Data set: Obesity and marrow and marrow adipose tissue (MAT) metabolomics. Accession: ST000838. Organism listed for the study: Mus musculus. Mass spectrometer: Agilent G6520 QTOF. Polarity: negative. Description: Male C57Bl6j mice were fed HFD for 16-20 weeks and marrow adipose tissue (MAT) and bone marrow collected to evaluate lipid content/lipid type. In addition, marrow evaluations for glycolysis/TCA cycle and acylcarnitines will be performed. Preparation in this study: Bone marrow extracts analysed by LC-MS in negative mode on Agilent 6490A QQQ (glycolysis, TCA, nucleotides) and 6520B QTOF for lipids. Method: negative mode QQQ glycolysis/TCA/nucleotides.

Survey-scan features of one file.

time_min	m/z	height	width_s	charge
16.04	250.985	1.8e3	19	-
16.04	447.269	1.3e3	18	-
16.04	389.128	1.1e3	10	-
16.05	134.866	1.2e3	18	-
16.05	291.101	1.1e3	9	-
16.05	477.271	8.1e2	14	-
16.05	227.201	7.9e2	8	-
16.07	338.899	1.4e3	121	-
16.07	502.271	1.3e3	8	-
16.07	260.922	1.1e3	92	-
16.07	348.886	9.8e2	9	-
16.09	490.283	1.6e3	21	-
16.09	420.228	8.3e2	9	-
16.09	346.096	7.9e2	11	-
16.09	560.315	7.6e2	15	-
16.10	356.998	1.1e3	124	-
16.10	440.876	1.0e3	53	-
16.10	579.331	9.9e2	82	-
16.10	329.925	8.2e2	19	-
16.12	248.046	1.7e3	67	-
16.12	325.174	1.2e3	47	-
16.12	545.298	1.0e3	16	-
16.12	491.273	1.0e3	10	-
16.12	431.185	8.5e2	23	-
16.12	546.315	8.2e2	68	-
16.12	432.258	8.0e2	14	-
16.14	504.287	1.7e3	9	-
16.14	446.237	1.4e3	24	-
16.14	389.134	1.1e3	8	-
16.14	310.105	7.9e2	8	-
16.14	180.992	7.7e2	34	-
16.15	390.134	1.1e3	48	-
16.15	474.262	1.0e3	7	-
16.15	317.107	9.8e2	8	-
16.15	518.281	8.7e2	30	-
16.17	473.274	1.5e3	16	-
16.17	485.269	1.2e3	75	-
16.17	445.247	1.1e3	6	-
16.17	418.235	1.1e3	75	-
16.17	637.347	1.1e3	37	-
16.17	544.303	9.1e2	59	-
16.19	531.298	1.2e3	40	-
16.19	291.090	1.0e3	19	-
16.20	416.272	1.3e3	38	-
16.20	519.273	8.4e2	8	-
16.22	617.351	8.2e2	148	-
16.22	328.963	8.1e2	19	-
16.24	347.092	1.8e3	213	-
16.24	473.270	1.4e3	36	-
16.24	331.111	1.2e3	10	-
16.24	459.307	8.4e2	12	-
16.25	346.101	8.3e2	22	-
16.27	449.294	1.5e3	94	-
16.27	194.909	9.8e2	29	-
16.27	464.271	8.2e2	35	-
16.29	516.285	1.1e3	5	-
16.29	380.908	9.0e2	89	-
16.29	367.066	7.8e2	42	-
16.30	504.293	1.6e3	8	-
16.30	341.038	1.2e3	16	-
16.30	352.861	1.1e3	114	-
16.30	527.282	1.1e3	60	-
16.30	528.296	7.6e2	12	-
16.33	335.906	1.7e3	129	-
16.33	253.017	1.3e3	11	-
16.33	367.889	9.6e2	37	-
16.35	672.341	8.8e2	43	-
16.37	256.239	1.9e3	40	-
16.37	276.052	1.0e3	4	-
16.37	475.290	9.9e2	9	-
16.38	259.924	1.3e3	30	-
16.38	348.879	1.2e3	17	-
16.38	546.319	8.9e2	12	-
16.38	289.110	8.4e2	11	-
16.38	545.295	8.1e2	56	-
16.40	490.284	1.6e3	46	-
16.40	499.285	1.2e3	15	-
16.40	473.268	1.2e3	18	-
16.40	380.978	9.7e2	36	-
16.40	516.290	9.1e2	14	-
16.40	196.998	8.0e2	22	-
16.42	293.893	1.4e3	140	-
16.42	276.055	1.2e3	6	-
16.42	663.356	9.3e2	33	-
16.42	699.369	8.5e2	11	-
16.42	404.998	8.3e2	69	-
16.43	403.000	1.5e3	109	-
16.43	188.982	9.1e2	22	-
16.45	253.023	1.5e3	4	-
16.45	270.902	1.3e3	9	-
16.45	518.284	8.5e2	12	-
16.47	270.936	1.1e3	8	-
16.47	477.281	8.2e2	12	-
16.48	119.017	1.7e3	32	-
16.48	419.217	9.5e2	15	-
16.48	403.194	8.1e2	15	-
16.50	460.244	1.1e3	7	-
16.50	445.234	9.4e2	12	-
16.50	317.095	8.3e2	17	-
16.50	261.127	7.6e2	12	-
